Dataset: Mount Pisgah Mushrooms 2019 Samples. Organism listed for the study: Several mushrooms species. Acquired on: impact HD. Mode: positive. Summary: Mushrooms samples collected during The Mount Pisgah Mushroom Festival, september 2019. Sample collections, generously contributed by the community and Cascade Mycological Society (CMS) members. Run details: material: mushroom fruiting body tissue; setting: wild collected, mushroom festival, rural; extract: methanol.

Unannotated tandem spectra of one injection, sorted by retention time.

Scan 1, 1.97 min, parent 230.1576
[
70.033;179
100.993;90
114.101;999
117.043;184
127.005;207
130.041;178
132.055;104
142.044;100
143.049;424
144.056;922
154.043;145
156.060;129
158.073;779
159.075;186
160.054;148
167.049;129
168.059;374
169.059;101
]

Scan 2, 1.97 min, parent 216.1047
[
100.011;210
106.044;55
115.026;63
117.028;43
117.043;83
121.040;41
127.007;95
128.008;146
143.048;102
144.056;999
145.059;64
155.038;90
157.061;48
165.024;49
168.059;70
170.038;51
170.095;140
216.105;96
]

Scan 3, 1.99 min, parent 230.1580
[
84.049;87
91.026;60
100.996;59
105.041;83
114.101;999
115.105;99
117.043;166
125.038;63
127.007;184
130.041;111
132.056;122
143.048;288
144.056;697
155.038;67
158.073;459
159.074;123
160.053;142
168.055;161
]

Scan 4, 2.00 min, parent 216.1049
[
81.997;56
84.928;82
100.011;349
103.026;59
127.006;157
128.009;244
128.045;50
132.054;99
143.047;194
144.057;999
145.060;72
151.009;85
157.055;53
165.025;49
170.036;115
170.097;158
177.021;61
216.103;134
]

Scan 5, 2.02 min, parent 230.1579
[
70.032;62
100.995;122
103.026;49
114.101;999
115.104;142
117.043;42
127.006;98
130.039;48
132.052;57
142.042;70
143.050;112
144.056;432
155.039;45
156.056;68
158.073;123
159.074;57
228.159;49
230.154;66
]

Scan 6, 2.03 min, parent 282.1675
[
99.051;34
105.041;24
110.044;129
121.038;93
122.042;28
127.086;27
144.058;20
152.070;20
165.081;30
209.148;48
213.106;22
218.145;23
221.145;89
236.159;999
237.161;115
282.167;104
]

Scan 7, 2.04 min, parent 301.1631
[
70.033;87
84.050;78
90.025;62
98.068;137
100.045;60
105.042;49
110.043;42
114.076;45
116.042;51
128.045;178
130.073;80
144.056;46
158.070;55
158.095;999
159.095;41
170.039;45
175.097;97
283.155;43
]

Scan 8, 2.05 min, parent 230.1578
[
70.033;50
96.051;41
100.046;30
100.994;115
105.042;104
110.051;33
114.100;999
115.105;83
117.044;40
124.988;30
127.006;114
130.036;39
132.055;50
143.052;44
144.056;313
158.074;41
171.069;32
228.157;46
]

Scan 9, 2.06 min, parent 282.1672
[
95.031;26
99.050;27
105.041;20
110.044;114
121.038;50
122.044;20
127.087;26
165.080;47
209.146;26
221.149;80
236.159;999
237.160;129
282.168;88
]

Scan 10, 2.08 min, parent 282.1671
[
95.030;30
99.052;26
105.041;24
110.043;140
121.038;69
122.045;32
127.084;23
152.072;21
165.080;57
208.135;25
209.146;47
218.148;23
221.146;91
236.159;999
237.160;138
238.178;22
282.167;94
]

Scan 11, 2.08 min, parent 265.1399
[
70.032;147
72.049;158
103.024;114
105.041;220
116.043;205
120.054;999
121.058;107
130.039;56
131.023;63
137.044;57
138.029;64
154.026;81
164.050;79
166.065;78
194.058;64
204.046;85
220.042;127
222.057;134
]

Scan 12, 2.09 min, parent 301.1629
[
70.033;86
90.026;60
98.067;221
100.048;36
102.026;44
105.041;208
110.043;36
116.045;84
128.045;63
144.056;87
146.034;46
158.095;999
159.097;69
188.052;37
211.126;56
223.129;36
225.087;32
283.151;54
]

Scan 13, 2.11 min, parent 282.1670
[
84.050;22
95.032;26
99.051;44
105.041;22
110.045;179
121.037;85
122.043;32
127.085;42
136.052;22
144.056;23
152.072;22
165.078;40
209.146;32
213.105;27
221.148;86
236.159;999
237.162;88
282.168;128
]

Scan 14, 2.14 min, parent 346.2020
[
70.034;25
84.050;77
86.067;30
105.041;22
130.039;999
130.060;175
131.043;88
144.055;37
144.113;23
158.037;42
170.038;77
185.080;24
189.140;38
199.106;25
241.116;37
243.129;22
287.126;42
346.202;726
]

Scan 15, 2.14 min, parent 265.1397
[
84.998;179
105.041;173
116.043;162
120.054;999
122.035;184
138.030;210
154.027;271
161.037;137
164.047;183
166.065;199
167.037;141
168.043;161
178.065;127
193.053;129
194.061;216
204.046;232
220.043;218
222.058;456
]

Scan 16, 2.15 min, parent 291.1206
[
79.022;36
94.994;40
103.026;60
105.042;999
106.045;131
110.045;32
111.028;35
120.054;59
123.028;30
127.025;45
129.074;40
136.051;41
144.058;56
168.061;35
169.040;112
231.095;305
232.099;44
291.119;173
]

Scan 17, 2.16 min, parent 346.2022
[
84.050;86
86.066;31
105.042;27
130.039;999
130.060;191
131.044;105
144.057;54
144.114;25
158.037;25
170.038;55
185.077;27
189.138;39
199.103;58
200.109;26
241.115;49
243.135;30
287.125;66
346.202;636
]

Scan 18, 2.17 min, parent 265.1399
[
72.050;54
84.998;164
103.026;65
105.041;117
116.044;345
120.054;999
121.058;81
150.067;50
154.026;89
161.038;58
164.048;87
165.032;44
166.063;87
168.043;63
204.050;88
220.043;80
222.059;177
263.123;45
]

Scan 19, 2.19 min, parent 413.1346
[
110.043;21
120.039;30
136.037;999
137.040;87
162.019;646
163.020;52
281.086;314
282.086;29
]

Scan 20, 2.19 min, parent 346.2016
[
70.033;41
84.050;105
86.066;34
105.042;61
110.043;45
130.040;999
130.060;188
131.043;126
138.031;36
144.057;87
144.115;50
158.037;51
185.077;34
189.138;40
199.104;130
217.114;48
287.126;57
346.203;695
]

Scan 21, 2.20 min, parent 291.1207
[
84.050;64
86.066;43
95.031;47
103.023;44
105.042;999
106.044;98
110.043;75
121.037;46
126.002;46
127.008;49
129.077;71
136.051;52
144.056;93
169.039;128
185.081;62
186.084;53
231.095;272
291.123;148
]

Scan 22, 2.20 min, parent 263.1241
[
70.032;63
84.051;28
84.997;71
86.067;31
103.026;119
105.042;142
115.028;30
116.044;302
120.054;999
121.057;83
129.077;28
130.039;27
132.057;119
142.041;36
160.053;287
161.057;30
201.082;52
261.147;27
]

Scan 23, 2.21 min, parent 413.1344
[
120.039;49
136.037;999
137.039;67
162.019;681
163.021;59
281.085;256
282.089;34
]

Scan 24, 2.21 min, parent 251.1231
[
79.021;38
84.013;209
84.051;39
103.027;84
105.042;999
106.045;66
122.070;104
127.007;44
144.058;97
145.059;110
161.085;137
175.040;51
185.076;43
189.117;39
192.069;61
207.095;76
234.095;146
251.123;49
]

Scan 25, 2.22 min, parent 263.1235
[
70.033;54
84.998;71
103.027;117
105.042;195
110.044;43
114.029;42
116.043;266
120.054;999
121.058;57
132.017;71
132.055;93
142.040;79
159.069;42
160.053;354
161.056;57
176.084;40
201.083;81
261.143;50
]

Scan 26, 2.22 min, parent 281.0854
[
84.050;219
86.031;167
105.042;510
110.044;191
119.022;106
121.040;346
122.070;112
127.006;154
134.072;109
136.036;999
144.056;159
156.053;164
159.069;107
160.054;137
162.018;336
185.075;131
235.125;120
236.157;140
]

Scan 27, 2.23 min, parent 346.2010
[
84.014;81
84.050;87
86.067;126
105.042;92
110.044;162
116.043;130
125.045;131
127.008;92
129.076;108
130.039;541
130.060;79
144.057;999
145.060;125
167.060;185
185.073;335
199.107;77
328.158;94
346.202;363
]

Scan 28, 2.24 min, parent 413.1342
[
70.033;36
84.012;35
84.049;45
86.066;39
105.042;62
110.043;122
112.059;34
120.039;39
129.077;76
136.037;999
137.040;58
138.030;46
162.019;686
163.020;66
185.078;70
190.102;36
234.095;107
281.085;229
]

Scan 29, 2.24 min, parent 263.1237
[
70.033;65
84.998;33
103.027;138
105.042;177
110.044;34
116.044;246
118.039;29
120.054;999
121.058;73
127.004;32
130.042;31
132.020;69
132.055;85
142.041;36
144.057;29
160.052;287
201.080;36
261.142;51
]

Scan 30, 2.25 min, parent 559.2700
[
70.032;199
110.044;136
129.076;169
155.059;598
159.053;265
185.074;150
215.121;352
228.117;121
233.133;298
238.102;174
256.113;572
272.146;267
327.118;147
369.202;596
370.209;161
387.214;999
388.215;236
428.171;147
]

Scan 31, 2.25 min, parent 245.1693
[
70.031;97
84.051;171
85.001;88
86.066;999
103.024;105
105.041;508
110.043;105
120.052;86
125.974;86
125.996;126
129.076;91
130.038;124
141.041;87
144.055;394
170.037;134
180.120;88
184.110;130
198.127;112
]

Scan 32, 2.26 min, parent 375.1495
[
70.032;66
83.018;88
84.014;90
84.051;102
86.066;82
105.042;100
107.057;88
110.044;122
122.001;75
125.070;999
126.074;66
127.007;76
129.076;126
130.024;114
144.056;108
185.077;72
188.017;44
251.053;102
]

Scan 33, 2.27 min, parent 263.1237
[
70.033;48
86.066;27
103.026;135
105.042;105
110.043;29
116.043;283
120.054;999
121.057;93
130.040;31
132.019;24
132.054;52
142.041;25
144.056;35
160.054;105
162.031;30
185.080;23
201.081;21
261.144;35
]

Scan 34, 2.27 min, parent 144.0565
[
77.008;69
89.007;42
91.025;168
95.022;24
102.019;29
103.026;115
112.999;25
115.027;351
116.031;59
117.040;153
118.038;23
121.993;20
127.028;97
128.025;304
129.025;102
142.040;163
144.056;999
]

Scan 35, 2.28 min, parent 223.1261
[
74.028;127
84.051;49
94.037;43
105.041;999
106.045;57
110.044;43
120.052;50
132.054;67
144.057;279
153.079;45
156.061;45
158.070;44
169.074;131
179.102;45
184.053;54
185.060;48
193.077;43
205.111;65
]

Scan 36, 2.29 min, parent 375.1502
[
70.033;71
84.013;98
84.050;110
86.066;50
105.043;63
107.057;73
110.043;87
116.043;53
122.001;85
125.070;999
126.074;122
127.007;112
129.077;113
130.025;137
144.057;130
185.076;71
234.026;51
251.052;76
]

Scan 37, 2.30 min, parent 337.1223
[
80.019;50
84.051;50
95.030;45
108.017;53
110.043;83
126.029;69
127.007;124
144.057;61
174.081;60
178.022;72
206.055;167
222.131;90
234.053;999
235.056;100
236.048;41
293.129;318
293.207;79
294.132;44
]

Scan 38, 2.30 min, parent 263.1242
[
70.032;79
93.040;24
103.026;135
105.041;52
110.044;34
116.044;243
120.054;999
121.058;56
125.998;21
144.057;33
160.053;56
185.078;21
]

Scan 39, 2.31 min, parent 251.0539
[
70.033;93
84.014;185
84.050;270
103.025;172
105.043;999
106.046;163
109.047;114
110.045;137
132.055;102
144.056;147
148.063;90
149.078;111
151.100;96
163.099;91
173.074;96
183.092;127
189.117;119
191.060;139
]

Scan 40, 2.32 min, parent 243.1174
[
69.038;115
79.022;44
84.014;519
86.066;999
87.070;54
103.025;82
105.041;471
110.039;47
120.056;49
127.006;49
129.040;109
132.018;54
132.077;76
141.041;57
144.056;125
160.052;222
197.108;152
203.099;91
]

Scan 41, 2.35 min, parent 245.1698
[
69.037;85
70.034;51
79.023;53
84.014;167
84.050;64
86.066;999
87.068;62
103.026;74
105.042;432
110.045;35
120.054;33
127.005;31
130.039;47
132.057;42
141.040;73
144.055;82
154.052;30
160.050;32
]

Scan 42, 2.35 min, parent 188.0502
[
91.026;29
105.042;50
115.027;951
116.024;293
117.029;47
118.038;34
127.007;33
132.055;41
140.025;354
141.033;34
142.041;999
143.046;139
144.021;41
144.060;23
160.055;27
170.038;605
171.040;37
188.051;29
]

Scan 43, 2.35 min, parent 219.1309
[
98.030;24
103.026;23
105.042;365
106.046;25
115.027;181
116.025;37
121.038;21
140.024;49
142.041;459
143.044;44
160.054;42
170.038;999
171.042;129
172.045;21
188.050;129
189.054;24
219.131;344
]

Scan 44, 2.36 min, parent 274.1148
[
84.049;90
86.066;67
96.999;75
105.041;164
114.028;206
125.998;77
126.031;71
127.006;142
129.077;97
144.056;272
160.051;69
170.039;96
182.097;999
183.103;95
185.079;116
200.108;243
210.092;89
228.105;356
]

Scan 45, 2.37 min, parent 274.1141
[
84.051;65
96.015;84
97.000;127
98.068;51
105.043;48
108.017;54
110.044;62
114.028;272
126.029;85
130.041;47
144.057;181
164.085;105
170.038;202
182.097;999
183.099;74
200.110;266
210.095;106
228.106;330
]

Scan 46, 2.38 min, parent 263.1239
[
70.032;68
93.040;24
95.029;27
103.026;153
105.042;418
106.044;32
109.049;21
116.043;275
120.054;999
121.057;80
213.120;27
243.134;26
261.145;224
263.125;23
]

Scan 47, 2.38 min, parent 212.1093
[
70.033;35
91.024;27
96.016;44
97.001;55
105.043;31
109.001;38
110.042;22
124.013;613
125.033;96
126.029;39
135.019;33
138.030;307
152.047;235
164.048;23
179.071;67
194.098;999
195.100;89
]

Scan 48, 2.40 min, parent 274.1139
[
86.066;49
96.998;58
98.068;37
105.040;50
108.016;40
114.028;244
126.028;74
140.047;45
142.040;37
144.057;171
164.084;102
170.039;451
182.097;999
183.100;83
200.109;256
210.094;68
228.105;279
229.108;40
]

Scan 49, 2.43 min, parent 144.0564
[
77.007;29
89.009;50
90.016;43
91.024;205
92.029;19
103.026;48
104.022;22
105.016;34
115.027;728
116.032;139
117.032;439
118.042;50
126.020;22
127.028;117
128.023;188
129.029;61
142.040;206
144.056;999
]

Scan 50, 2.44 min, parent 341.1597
[
81.014;119
144.057;134
147.032;220
185.079;120
199.104;265
217.115;284
219.131;148
227.100;130
229.117;337
235.127;503
237.106;126
245.111;497
247.129;485
263.124;623
265.139;713
273.109;999
291.119;427
309.132;396
]

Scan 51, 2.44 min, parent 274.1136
[
84.050;153
86.066;86
96.999;112
105.042;215
110.043;81
114.027;165
126.028;239
140.047;93
143.049;80
144.057;908
159.071;91
164.084;99
182.096;999
183.101;84
185.078;100
200.109;293
210.093;92
228.104;406
]

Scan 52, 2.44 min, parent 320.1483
[
70.033;728
84.050;227
86.066;208
105.041;191
110.044;253
120.054;190
125.999;502
127.006;550
127.061;801
144.056;604
155.058;221
179.007;635
185.077;558
186.083;253
229.075;254
238.084;999
263.123;231
282.077;281
]

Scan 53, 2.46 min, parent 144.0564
[
77.006;36
89.007;54
90.016;62
91.024;284
103.025;55
104.022;26
105.017;44
113.000;27
115.027;889
116.032;204
117.032;525
118.036;92
127.027;107
128.024;225
129.025;72
141.033;18
142.040;169
144.056;999
]

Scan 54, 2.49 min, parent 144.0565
[
90.017;30
91.024;276
95.019;29
101.009;34
103.026;44
104.024;28
105.015;33
113.002;36
115.027;779
116.034;161
117.031;369
118.046;52
126.022;45
127.028;205
128.025;476
129.025;94
142.041;154
144.056;999
]

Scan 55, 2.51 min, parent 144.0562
[
84.929;52
90.015;93
91.024;292
92.030;61
104.020;62
105.016;88
112.999;79
115.026;999
116.027;115
117.039;510
118.038;123
127.026;170
128.024;599
129.028;112
142.041;273
144.056;865
]

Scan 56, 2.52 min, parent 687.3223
[
129.076;655
183.128;673
185.076;378
186.086;331
187.088;345
211.126;618
213.069;322
213.104;218
227.085;254
229.103;221
230.079;268
312.143;555
326.160;725
473.220;999
474.223;364
486.215;296
685.349;234
687.325;292
]

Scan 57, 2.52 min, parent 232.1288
[
79.023;35
103.026;47
105.042;440
106.046;48
109.048;36
110.042;24
115.027;26
117.042;49
118.036;27
127.006;61
127.060;22
132.057;64
142.041;25
143.049;64
144.057;999
145.059;105
155.038;39
160.053;55
]

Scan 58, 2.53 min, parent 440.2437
[
70.032;139
84.050;98
86.066;95
105.041;81
110.043;150
116.043;127
127.061;85
129.077;248
136.050;90
138.030;83
155.058;357
184.086;107
185.076;167
186.085;90
212.084;999
213.087;118
297.179;427
325.176;132
]

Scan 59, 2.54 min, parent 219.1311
[
70.033;970
79.023;94
84.013;95
91.026;91
96.051;75
103.025;128
105.042;999
106.035;61
110.040;66
115.027;102
121.048;67
130.041;136
142.043;76
144.057;203
159.069;72
160.061;91
162.107;121
219.128;62
]

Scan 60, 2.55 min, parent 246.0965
[
79.023;74
86.066;54
96.015;84
97.000;81
103.026;139
105.042;999
106.045;106
110.035;81
114.028;157
125.997;60
128.044;157
144.057;842
145.060;133
159.068;58
166.100;60
184.112;429
201.070;56
228.084;544
]

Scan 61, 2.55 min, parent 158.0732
[
103.026;22
115.027;110
116.036;55
117.030;164
118.037;24
128.026;45
130.041;99
131.044;21
142.041;97
143.049;999
144.055;105
156.061;42
158.074;180
]

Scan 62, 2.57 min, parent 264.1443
[
103.025;37
105.042;999
106.045;70
120.054;34
130.039;22
144.056;374
145.059;30
148.088;526
149.091;56
220.042;74
248.038;71
]

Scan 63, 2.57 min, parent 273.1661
[
84.013;587
96.016;77
100.083;999
103.026;67
105.041;177
113.044;64
114.028;569
127.006;65
130.024;567
142.026;315
144.056;375
146.094;147
159.053;74
160.053;146
166.099;82
184.112;134
212.110;328
258.119;76
]

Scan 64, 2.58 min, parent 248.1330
[
72.013;45
96.014;91
96.999;238
105.041;286
106.046;46
110.031;187
114.028;262
116.081;93
120.052;43
121.039;68
128.044;252
142.098;46
144.057;233
166.102;62
184.112;999
185.116;80
212.111;55
228.085;46
]

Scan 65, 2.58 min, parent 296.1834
[
84.050;711
95.031;406
105.042;691
110.043;711
126.001;388
129.077;527
136.059;672
144.056;428
146.059;335
162.031;293
166.039;492
167.132;999
182.072;413
185.080;424
227.085;310
262.130;549
279.156;460
296.185;342
]

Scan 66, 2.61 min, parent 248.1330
[
86.029;98
96.016;98
97.000;195
103.025;51
105.042;497
110.033;188
114.028;237
116.080;108
128.045;325
132.040;55
144.056;65
151.100;59
166.101;74
184.113;999
185.115;92
186.071;233
190.102;128
212.109;62
]

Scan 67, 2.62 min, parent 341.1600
[
81.013;173
95.031;125
121.049;125
147.032;257
199.104;356
217.115;429
219.131;159
227.100;176
229.116;433
235.128;621
245.112;664
247.128;533
263.124;703
265.139;703
273.109;999
274.112;129
291.121;453
309.132;379
]

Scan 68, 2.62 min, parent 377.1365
[
70.032;53
105.041;83
110.044;53
120.054;111
129.076;58
144.056;66
172.065;191
184.112;52
185.078;68
186.103;52
198.047;79
200.061;89
216.059;89
225.179;65
243.071;999
244.075;144
305.152;51
377.135;300
]

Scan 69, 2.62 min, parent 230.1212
[
87.991;72
96.015;111
97.000;205
105.042;165
110.034;102
114.027;190
116.080;107
127.007;55
128.045;309
144.056;75
156.078;44
166.101;42
184.112;999
185.089;74
185.116;82
186.074;55
212.109;54
213.120;35
]

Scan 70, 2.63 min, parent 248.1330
[
81.003;30
96.015;97
96.999;182
103.025;35
105.042;296
110.032;176
114.028;183
116.080;128
128.045;320
144.056;46
154.099;34
156.115;31
166.101;66
184.112;999
185.117;89
186.071;149
212.109;56
230.116;30
]

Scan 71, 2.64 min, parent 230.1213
[
81.002;41
87.991;99
96.014;97
97.000;263
103.027;36
105.042;172
110.032;163
114.027;250
116.080;131
127.007;59
128.045;311
130.040;155
144.056;67
184.113;999
185.089;63
185.115;84
213.120;37
230.119;62
]

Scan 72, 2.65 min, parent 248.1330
[
81.003;35
96.015;103
96.999;206
105.041;63
110.032;166
114.028;222
116.080;145
128.045;356
130.097;33
142.098;30
146.057;25
156.114;26
166.101;57
184.113;999
185.116;81
186.073;25
212.110;58
230.120;29
]

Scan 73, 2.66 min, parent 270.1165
[
84.014;120
84.049;89
95.031;126
105.041;451
110.043;109
114.028;187
120.054;86
123.018;120
127.007;105
136.038;126
144.057;215
170.039;233
185.081;122
197.051;408
210.090;153
226.082;115
268.196;113
270.117;999
]

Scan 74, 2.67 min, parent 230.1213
[
81.002;50
96.015;98
96.999;336
105.042;72
110.032;180
114.027;274
116.080;116
127.007;114
128.045;461
141.054;45
144.056;112
156.079;209
156.116;31
166.101;35
168.059;39
184.113;999
185.115;78
212.109;62
]
